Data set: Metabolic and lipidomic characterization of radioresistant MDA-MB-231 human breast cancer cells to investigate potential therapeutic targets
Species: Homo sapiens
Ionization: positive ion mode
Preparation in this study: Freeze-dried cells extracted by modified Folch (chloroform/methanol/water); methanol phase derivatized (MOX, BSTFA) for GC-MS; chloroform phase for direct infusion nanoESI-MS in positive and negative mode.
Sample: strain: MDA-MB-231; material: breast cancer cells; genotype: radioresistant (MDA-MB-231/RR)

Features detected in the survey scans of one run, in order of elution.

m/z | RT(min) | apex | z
810.6 | 1.60 | 2.6e4 | -
584.6 | 1.60 | 2.3e4 | -
686.1 | 1.60 | 2.2e4 | -
642.0 | 1.60 | 2.2e4 | -
598.2 | 1.60 | 1.9e4 | -
763.2 | 1.60 | 2.4e4 | -
702.7 | 1.60 | 1.9e4 | -
820.4 | 1.60 | 3.6e4 | -
797.3 | 1.60 | 2.0e4 | -
784.9 | 1.61 | 3.3e4 | -
608.3 | 1.61 | 3.1e4 | -
746.6 | 1.61 | 2.9e4 | -
485.0 | 1.61 | 2.2e4 | -
703.5 | 1.61 | 2.7e4 | -
615.9 | 1.61 | 2.1e4 | -
830.9 | 1.61 | 1.9e4 | -
532.2 | 1.61 | 3.5e4 | -
720.0 | 1.61 | 2.4e4 | -
744.3 | 1.61 | 2.2e4 | -
827.2 | 1.61 | 2.1e4 | -
606.9 | 1.61 | 2.1e4 | -
1033.5 | 1.61 | 1.9e4 | -
774.9 | 1.61 | 2.9e4 | -
721.2 | 1.62 | 2.2e4 | -
811.6 | 1.62 | 2.1e4 | 1
750.3 | 1.62 | 2.1e4 | -
672.0 | 1.62 | 1.9e4 | -
824.8 | 1.62 | 2.5e4 | -
1041.8 | 1.62 | 2.4e4 | -
792.5 | 1.62 | 2.4e4 | -
564.3 | 1.62 | 2.0e4 | -
579.0 | 1.62 | 3.2e4 | -
734.6 | 1.62 | 3.1e4 | -
985.7 | 1.62 | 2.8e4 | -
823.1 | 1.62 | 2.5e4 | -
825.8 | 1.62 | 2.5e4 | -
776.4 | 1.62 | 2.4e4 | -
774.6 | 1.62 | 2.3e4 | -
592.2 | 1.62 | 2.3e4 | -
834.4 | 1.62 | 2.7e4 | -
986.4 | 1.62 | 2.7e4 | -
591.1 | 1.62 | 2.4e4 | -
840.9 | 1.62 | 2.3e4 | -
600.8 | 1.62 | 2.2e4 | -
747.8 | 1.62 | 2.1e4 | -
812.6 | 1.62 | 1.9e4 | -
624.3 | 1.62 | 1.9e4 | -
896.9 | 1.62 | 1.9e4 | -
817.9 | 1.62 | 2.6e4 | -
1071.2 | 1.62 | 2.0e4 | 1
722.2 | 1.62 | 2.0e4 | -
1127.4 | 1.62 | 2.0e4 | -
634.8 | 1.62 | 2.0e4 | -
746.4 | 1.63 | 3.6e4 | -
784.6 | 1.63 | 3.5e4 | -
759.4 | 1.63 | 3.3e4 | -
806.4 | 1.63 | 3.3e4 | -
824.2 | 1.63 | 3.1e4 | -
734.4 | 1.63 | 2.8e4 | -
1034.5 | 1.63 | 2.5e4 | -
707.4 | 1.63 | 2.3e4 | -
1034.5 | 1.63 | 2.2e4 | -
628.0 | 1.63 | 2.1e4 | -
533.1 | 1.63 | 2.1e4 | -
1070.8 | 1.63 | 2.0e4 | -
813.8 | 1.63 | 1.9e4 | -
1035.0 | 1.63 | 1.9e4 | -
576.9 | 1.63 | 2.7e4 | -
1041.0 | 1.63 | 2.4e4 | -
778.5 | 1.63 | 2.3e4 | -
537.1 | 1.63 | 2.3e4 | -
626.2 | 1.63 | 2.2e4 | -
843.0 | 1.63 | 2.2e4 | -
625.2 | 1.63 | 2.1e4 | -
622.4 | 1.63 | 1.9e4 | -
817.3 | 1.63 | 3.2e4 | -
719.4 | 1.63 | 2.8e4 | -
795.5 | 1.63 | 2.1e4 | -
822.8 | 1.63 | 2.8e4 | -
662.5 | 1.63 | 2.2e4 | -
831.1 | 1.63 | 2.1e4 | -
809.2 | 1.63 | 2.0e4 | -
807.2 | 1.63 | 2.0e4 | -
813.4 | 1.63 | 2.2e4 | -
1056.4 | 1.63 | 2.1e4 | -
615.1 | 1.64 | 2.9e4 | 1
834.7 | 1.64 | 2.8e4 | -
815.2 | 1.64 | 2.6e4 | -
846.9 | 1.64 | 2.1e4 | -
485.2 | 1.64 | 1.9e4 | -
790.5 | 1.64 | 3.2e4 | -
642.5 | 1.64 | 2.2e4 | -
597.1 | 1.64 | 2.1e4 | -
1168.5 | 1.64 | 2.0e4 | -
742.1 | 1.64 | 1.9e4 | -
799.7 | 1.64 | 2.6e4 | -
687.3 | 1.64 | 2.5e4 | -
616.7 | 1.64 | 2.4e4 | -
598.4 | 1.64 | 2.2e4 | -
752.4 | 1.64 | 2.1e4 | -
